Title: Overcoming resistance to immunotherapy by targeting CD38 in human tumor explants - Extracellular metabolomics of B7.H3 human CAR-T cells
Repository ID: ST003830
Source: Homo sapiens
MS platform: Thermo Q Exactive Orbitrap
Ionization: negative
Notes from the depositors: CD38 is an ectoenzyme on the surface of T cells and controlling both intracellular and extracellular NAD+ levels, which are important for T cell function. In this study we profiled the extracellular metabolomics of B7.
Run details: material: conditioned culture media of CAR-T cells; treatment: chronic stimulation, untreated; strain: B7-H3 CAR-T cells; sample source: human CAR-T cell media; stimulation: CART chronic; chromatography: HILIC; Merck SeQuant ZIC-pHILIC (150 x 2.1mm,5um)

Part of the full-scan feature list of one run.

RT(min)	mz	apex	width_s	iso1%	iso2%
5.54	336.898	2.8e5	34	-	-
5.56	131.084	2.5e6	18	10	-
5.56	170.079	9.8e5	17	-	-
5.56	169.014	2.9e5	13	-	-
5.58	132.056	1.3e6	6	-	-
5.58	130.096	7.1e5	16	-	-
5.58	198.040	7.1e5	58	-	-
5.58	202.072	4.4e5	18	-	-
5.58	245.066	3.9e5	18	-	-
5.60	351.019	3.4e5	23	-	-
5.60	180.103	3.3e5	25	-	-
5.60	188.077	2.9e5	17	-	-
5.62	171.067	5.4e5	30	-	-
5.62	274.073	3.4e5	25	-	-
5.64	103.040	2.5e6	53	-	-
5.64	263.023	2.0e6	23	-	-
5.64	132.094	1.0e6	5	-	-
5.64	228.099	4.1e5	26	-	-
5.64	242.139	3.5e5	9	-	-
5.64	300.039	2.9e5	23	-	-
5.65	198.150	1.0e6	48	-	-
5.65	116.035	6.5e5	20	-	-
5.67	201.057	2.1e6	28	-	-
5.67	233.083	6.7e5	23	-	-
5.67	340.051	3.5e5	17	-	-
5.67	239.140	3.4e5	26	-	-
5.67	186.036	3.4e5	8	-	-
5.67	135.066	3.2e5	7	-	-
5.67	281.150	3.1e5	20	-	-
5.67	256.046	3.0e5	53	-	-
5.69	463.072	3.9e5	42	-	-
5.69	156.066	3.5e5	37	-	-
5.71	166.054	2.1e6	246	-	-
5.71	269.095	2.8e5	7	-	-
5.73	162.960	3.7e5	16	-	-
5.73	122.967	3.7e5	16	-	-
5.73	231.068	3.3e5	16	-	-
5.75	187.048	3.0e6	7	-	-
5.75	310.096	8.4e5	22	-	-
5.77	89.002	7.9e5	13	-	-
5.77	186.052	4.7e5	14	-	-
5.77	157.051	4.3e5	8	-	-
5.77	114.019	3.4e5	38	-	-
5.79	143.107	4.9e5	30	-	-
5.79	228.931	2.8e5	14	-	-
5.81	175.062	3.5e5	19	-	-
5.83	131.093	5.9e5	9	-	-
5.85	200.061	6.4e5	14	-	-
5.85	409.025	2.8e5	22	-	-
5.85	304.052	2.8e5	20	-	-
5.87	258.920	6.6e5	16	-	-
5.88	237.005	4.7e5	37	-	-
5.88	272.972	3.6e5	26	-	-
5.88	340.051	2.8e5	11	-	-
5.90	261.078	9.1e5	15	-	-
5.90	236.008	4.1e5	16	-	-
5.90	372.970	3.6e5	18	-	-
5.90	127.004	3.0e5	7	-	-
5.92	130.079	9.0e5	14	-	-
5.92	154.051	7.3e5	14	-	-
5.92	294.993	7.2e5	28	-	-
5.92	267.073	5.7e5	21	-	-
5.92	103.999	3.7e5	19	-	-
5.94	245.030	3.3e6	19	9	-
5.94	403.068	1.1e6	25	-	-
5.94	130.075	5.4e5	11	-	-
5.94	256.028	4.4e5	22	-	-
5.94	299.058	3.4e5	13	-	-
5.94	229.035	3.3e5	10	-	-
5.94	351.020	2.9e5	8	-	-
5.96	244.063	3.2e6	40	-	-
5.96	145.014	2.5e6	32	-	-
5.96	269.978	2.0e6	18	-	-
5.96	226.996	1.2e6	17	-	-
5.96	287.989	1.2e6	19	-	-
5.96	366.963	1.1e6	18	-	-
5.96	155.001	1.1e6	18	-	-
5.96	348.952	1.0e6	23	-	-
5.96	231.048	1.0e6	17	-	-
5.96	246.066	9.2e5	13	-	-
5.96	243.067	8.4e5	41	-	-
5.96	271.974	6.9e5	23	-	-
5.96	130.126	6.8e5	22	-	-
5.96	170.080	6.3e5	14	-	-
5.96	130.104	6.0e5	8	-	-
5.96	289.985	5.6e5	14	-	-
5.96	151.061	5.6e5	30	-	-
5.96	301.019	5.3e5	16	-	-
5.96	230.052	4.6e5	21	-	-
5.96	83.025	4.3e5	30	-	-
5.96	148.043	4.1e5	18	-	-
5.96	402.072	4.0e5	14	-	-
5.96	344.975	3.6e5	9	-	-
5.96	301.056	3.2e5	41	-	-
5.96	215.067	3.2e5	10	-	-
5.98	172.958	2.4e6	22	-	-
5.98	131.084	2.0e6	21	-	-
5.98	116.071	1.7e6	17	-	-
5.98	130.047	1.1e6	11	-	-
5.98	132.056	1.0e6	9	-	-
5.98	89.002	8.9e5	16	-	-
5.98	154.947	8.5e5	7	-	-
5.98	222.011	8.4e5	8	-	-
5.98	217.052	7.8e5	55	-	-
5.98	130.071	6.6e5	14	-	-
5.98	133.031	6.5e5	62	-	-
5.98	275.040	5.2e5	19	-	-
5.98	118.041	4.2e5	13	-	-
5.98	136.051	4.0e5	14	-	-
5.98	291.052	3.3e5	10	-	-
5.98	193.061	3.3e5	25	-	-
5.98	115.076	3.2e5	31	-	-
5.98	217.083	3.1e5	14	-	-
5.98	187.012	2.8e5	20	-	-
6.00	130.094	2.0e6	18	-	-
6.00	107.036	1.6e6	8	-	-
6.00	130.095	9.7e5	16	-	-
6.00	121.029	8.9e5	41	-	-
6.00	359.079	8.0e5	17	-	-
6.00	261.042	6.6e5	16	-	-
6.00	206.067	6.3e5	26	-	-
6.00	121.052	6.1e5	8	-	-
6.00	122.036	5.8e5	9	-	-
6.00	176.092	4.5e5	14	-	-
6.00	155.046	3.9e5	26	-	-
6.00	214.052	3.6e5	18	-	-
6.02	130.080	2.1e6	15	-	-
6.02	275.057	1.0e6	23	-	-
6.02	327.100	1.0e6	15	-	-
6.02	178.072	9.8e5	14	-	-
6.02	130.097	8.9e5	11	-	-
6.02	130.127	8.4e5	11	-	-
6.02	130.076	6.6e5	13	-	-
6.02	261.061	6.5e5	40	-	-
6.02	367.068	5.4e5	17	-	-
6.02	228.993	3.9e5	18	-	-
6.02	263.057	3.1e5	28	-	-
6.04	191.019	1.3e6	39	-	-
6.04	269.050	3.7e5	11	-	-
6.04	230.086	3.1e5	15	-	-
6.04	132.035	2.8e5	15	-	-
6.06	262.097	1.9e6	14	16	54
6.06	364.052	1.1e6	25	-	-
6.06	337.041	8.7e5	24	-	-
6.06	161.009	4.5e5	19	-	-
6.06	189.004	4.2e5	22	-	-
6.08	201.039	4.6e5	25	-	-
6.08	171.139	3.9e5	21	-	-
6.09	136.101	5.8e5	23	-	-
6.11	172.025	1.3e6	36	-	-
6.13	111.008	6.8e5	19	-	-
6.13	375.074	3.9e5	18	-	-
6.15	114.024	1.7e6	36	-	-
6.15	107.036	1.7e6	5	-	-
6.15	186.036	8.4e5	32	-	-
6.17	89.001	9.2e5	17	-	-
6.19	225.064	1.8e6	18	-	-
6.19	290.040	6.8e5	6	-	-
6.19	285.085	4.4e5	25	-	-
6.19	925.721	3.9e5	45	-	-
6.21	155.001	1.2e6	8	-	-
6.21	211.008	7.7e5	38	-	-
6.21	89.033	6.5e5	11	-	-
6.23	385.025	1.1e6	21	-	-
6.23	354.107	1.0e6	18	-	-
6.23	128.029	5.2e5	8	-	-
6.23	243.031	4.9e5	48	-	-
6.23	307.067	3.9e5	24	-	-
6.23	90.030	3.5e5	9	-	-
6.25	89.033	6.2e5	13	-	-
6.25	367.014	4.0e5	22	-	-
6.25	187.071	3.9e5	32	-	-
6.27	302.051	2.9e6	26	18	-
6.27	116.050	1.2e6	18	-	-
6.27	89.047	9.2e5	9	-	-
6.27	99.009	7.1e5	31	-	-
6.27	429.154	5.8e5	13	-	-
6.27	149.043	3.5e5	23	-	-
6.27	230.086	3.4e5	17	-	-
6.27	142.066	3.4e5	24	-	-
6.29	114.024	1.9e6	26	-	-
6.29	187.053	1.4e6	47	-	-
6.29	219.077	4.9e5	38	-	-
6.29	309.026	3.0e5	34	-	-
6.30	233.030	8.1e5	25	-	-
6.30	322.040	5.7e5	21	-	-
6.30	177.040	3.6e5	40	-	-
6.30	190.035	3.4e5	39	-	-
6.30	112.988	3.1e5	29	-	-
6.32	192.001	8.0e5	49	-	-
6.32	128.030	7.4e5	13	-	-
6.32	319.078	5.0e5	29	-	-
6.32	302.000	4.3e5	33	-	-
6.32	204.079	3.9e5	13	-	-
6.32	190.009	2.9e5	10	-	-
6.34	288.040	1.7e6	6	-	-
6.34	107.036	8.5e5	6	-	-
6.34	186.052	8.2e5	36	-	-
6.34	187.110	8.1e5	22	-	-
6.34	201.088	6.3e5	18	-	-
